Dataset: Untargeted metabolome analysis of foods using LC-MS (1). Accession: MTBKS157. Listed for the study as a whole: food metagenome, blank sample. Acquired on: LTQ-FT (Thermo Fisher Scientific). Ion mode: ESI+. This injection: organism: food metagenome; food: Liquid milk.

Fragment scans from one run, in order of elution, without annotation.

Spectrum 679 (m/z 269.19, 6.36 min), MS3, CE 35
120.0602 3; 122.1595 4; 212.1603 40; 213.0271 100; 253.1985 9

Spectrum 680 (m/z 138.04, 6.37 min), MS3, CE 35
82.7600 18; 108.9619 27; 109.9447 100; 110.9555 26

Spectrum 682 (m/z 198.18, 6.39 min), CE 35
66.9434 13; 68.9534 26; 71.0673 14; 72.0196 12; 78.9368 26; 80.9927 25; 83.0097 40; 93.1004 12; 95.0484 19; 96.9804 71; 98.0192 4; 107.0109 28; 121.0320 8; 123.1219 12; 126.8861 7; 127.9963 29; 156.8515 100; 169.9862 7; 174.9665 3; 180.0618 65

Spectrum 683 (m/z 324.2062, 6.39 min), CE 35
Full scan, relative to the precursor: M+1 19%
213.2477 5; 268.1654 40; 269.1895 100; 288.9637 7

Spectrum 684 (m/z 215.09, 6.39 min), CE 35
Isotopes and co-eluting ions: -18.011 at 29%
100.9776 3; 178.9420 7; 197.0760 100

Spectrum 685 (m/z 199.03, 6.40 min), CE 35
68.9816 5; 81.0152 12; 82.9121 16; 97.0050 31; 100.0524 7; 106.9994 4; 107.9462 4; 111.1517 28; 114.0976 12; 118.9947 3; 120.8392 6; 128.0455 6; 138.1543 7; 139.0154 4; 153.1369 10; 157.9529 100; 163.1833 8; 163.8712 8; 178.1022 3; 181.1139 40

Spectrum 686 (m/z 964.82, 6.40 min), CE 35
938.0905 100

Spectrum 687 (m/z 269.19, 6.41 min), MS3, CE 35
212.2048 19; 213.1278 100; 253.1398 7

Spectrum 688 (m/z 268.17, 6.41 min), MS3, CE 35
212.1790 100; 212.8774 6; 252.0208 10

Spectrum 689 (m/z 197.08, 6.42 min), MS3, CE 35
110.9224 12; 113.1202 8; 126.9417 13; 135.0834 13; 151.0371 11; 161.0980 6; 169.1683 100; 179.0662 66

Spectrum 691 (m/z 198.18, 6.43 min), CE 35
67.0039 12; 78.9589 14; 80.9330 30; 83.0943 47; 83.9697 6; 86.0427 21; 93.0242 37; 94.9870 13; 96.9719 72; 99.8596 27; 106.8825 32; 109.0186 13; 110.8408 27; 113.8471 22; 121.0667 21; 125.1110 16; 128.0363 30; 128.9493 10; 137.1240 10; 139.8937 5; 152.1131 3; 154.0982 7; 156.8989 100; 163.1983 14; 168.1603 6; 170.1681 19; 178.1164 7; 180.0077 53

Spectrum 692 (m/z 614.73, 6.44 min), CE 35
225.0883 100; 560.3947 89

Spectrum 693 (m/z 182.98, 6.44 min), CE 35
141.8281 100

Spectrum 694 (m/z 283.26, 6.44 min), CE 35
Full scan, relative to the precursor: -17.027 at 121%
95.1017 9; 108.9937 6; 128.8403 14; 135.1055 19; 162.8358 9; 166.9515 15; 171.1528 27; 182.0478 8; 213.1496 18; 226.8607 4; 241.9236 68; 252.2717 3; 265.2144 100; 267.0323 13

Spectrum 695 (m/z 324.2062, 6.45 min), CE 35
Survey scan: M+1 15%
268.1547 25; 269.1734 100; 288.8528 8

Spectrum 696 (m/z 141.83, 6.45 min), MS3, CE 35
97.8560 100; 113.9181 7

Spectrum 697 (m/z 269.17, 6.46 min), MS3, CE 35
212.0206 25; 213.0430 100; 253.2932 6

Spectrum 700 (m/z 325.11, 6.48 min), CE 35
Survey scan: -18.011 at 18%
162.9485 4; 213.2369 6; 252.9475 6; 268.1300 74; 269.2083 100; 288.8968 24; 307.2710 4

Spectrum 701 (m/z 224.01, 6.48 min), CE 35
182.8728 100; 202.9479 4; 206.1019 9; 207.1728 14

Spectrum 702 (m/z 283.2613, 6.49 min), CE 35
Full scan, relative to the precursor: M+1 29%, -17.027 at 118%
94.9374 4; 97.0136 15; 107.0464 4; 109.0088 5; 121.1559 8; 135.1192 6; 139.1198 4; 143.0285 4; 146.9247 7; 149.1677 9; 176.8487 3; 191.1700 7; 205.2388 9; 241.9324 61; 247.1515 47; 265.2191 100

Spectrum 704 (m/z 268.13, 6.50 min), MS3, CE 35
212.0659 100

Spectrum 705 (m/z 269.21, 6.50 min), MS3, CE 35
185.0058 5; 212.3515 31; 213.0516 100; 252.9227 8

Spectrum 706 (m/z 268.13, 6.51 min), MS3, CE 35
212.1051 100; 252.1041 11

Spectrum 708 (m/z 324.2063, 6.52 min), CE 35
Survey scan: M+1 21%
268.1437 100

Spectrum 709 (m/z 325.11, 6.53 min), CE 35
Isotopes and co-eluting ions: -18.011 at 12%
268.1782 46; 269.1526 100; 289.2321 5; 307.1369 3

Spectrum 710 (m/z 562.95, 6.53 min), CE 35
450.8381 100; 523.1315 75

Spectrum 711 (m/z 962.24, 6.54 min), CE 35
303.8282 69; 395.7847 100; 608.8038 20; 925.6411 32

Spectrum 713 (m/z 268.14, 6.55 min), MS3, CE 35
212.0511 100; 252.2314 7

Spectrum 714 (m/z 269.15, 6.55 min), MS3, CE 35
212.0680 33; 213.1308 100; 253.2800 6

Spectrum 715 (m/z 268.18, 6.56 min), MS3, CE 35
184.1939 3; 212.0455 100; 252.3487 7

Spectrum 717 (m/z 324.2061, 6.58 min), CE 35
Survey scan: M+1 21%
268.1399 100

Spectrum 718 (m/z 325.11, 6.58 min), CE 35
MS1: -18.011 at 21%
258.2752 3; 268.1677 55; 269.2486 100; 288.9525 15

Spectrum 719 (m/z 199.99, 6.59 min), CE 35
158.9153 100; 182.0932 5

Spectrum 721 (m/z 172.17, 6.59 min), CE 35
130.9084 100; 148.8318 7; 152.0218 10; 154.1501 4

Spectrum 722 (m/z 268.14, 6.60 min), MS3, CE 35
212.0306 100; 252.0526 6

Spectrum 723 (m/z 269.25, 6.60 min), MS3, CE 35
212.1535 28; 213.2232 100

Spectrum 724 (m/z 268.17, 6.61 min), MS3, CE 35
184.0054 4; 212.0927 100; 213.1135 5; 252.2156 6

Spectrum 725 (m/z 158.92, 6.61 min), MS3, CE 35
96.8891 100; 112.9237 5; 114.8251 20

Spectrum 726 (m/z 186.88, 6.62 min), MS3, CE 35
96.8761 18; 114.8547 35; 124.9043 61; 128.8936 5; 140.8963 4; 142.9471 54; 145.8986 100; 163.9311 11

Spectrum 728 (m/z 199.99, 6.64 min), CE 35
158.8525 100; 191.1068 3

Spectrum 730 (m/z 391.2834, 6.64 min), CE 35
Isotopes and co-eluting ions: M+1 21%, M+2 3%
149.0459 100; 150.0421 75; 167.0581 30; 167.9799 19; 277.2380 4; 278.7377 54; 279.9865 68; 346.7664 6; 351.1651 28; 360.8394 8; 369.0470 4; 373.8551 16; 383.1431 8

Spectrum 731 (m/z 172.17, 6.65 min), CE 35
130.9146 100; 150.9875 7; 154.1150 11

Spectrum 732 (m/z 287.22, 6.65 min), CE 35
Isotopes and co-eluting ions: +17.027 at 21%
110.8838 34; 149.1299 5; 165.0710 25; 167.0011 36; 186.8388 35; 198.9795 18; 224.9507 59; 245.0757 21; 245.9615 100; 258.9937 37; 269.1946 78

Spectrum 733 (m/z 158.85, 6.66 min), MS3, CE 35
96.7919 100; 114.8652 28; 117.9665 8

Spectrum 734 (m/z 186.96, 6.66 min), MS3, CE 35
96.8211 11; 114.8751 32; 124.8017 26; 142.9074 30; 145.8975 100

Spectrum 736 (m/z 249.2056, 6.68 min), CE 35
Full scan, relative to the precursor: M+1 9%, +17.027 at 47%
100.9425 6; 114.8891 21; 116.9932 3; 172.9971 100; 174.9285 12; 230.9431 16

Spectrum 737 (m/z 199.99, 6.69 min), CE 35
158.8608 100; 182.0616 4

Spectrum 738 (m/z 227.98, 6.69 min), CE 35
183.9175 3; 186.8518 100; 210.2101 4

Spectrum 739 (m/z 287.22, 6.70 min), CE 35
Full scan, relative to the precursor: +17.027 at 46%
163.0459 11; 166.0796 11; 186.8776 58; 188.9111 26; 189.7946 48; 198.9551 66; 199.9251 39; 216.8880 9; 223.2388 15; 224.8975 23; 227.0676 15; 245.3085 85; 246.1935 46; 269.2937 100

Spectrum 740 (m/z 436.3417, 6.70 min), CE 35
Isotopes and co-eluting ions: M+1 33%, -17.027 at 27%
259.9432 4; 391.2091 100; 394.3366 11; 395.4048 11; 418.9016 12; 426.4711 5

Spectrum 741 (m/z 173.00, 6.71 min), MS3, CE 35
58.9542 34; 114.3031 23; 115.0013 26; 116.9381 100
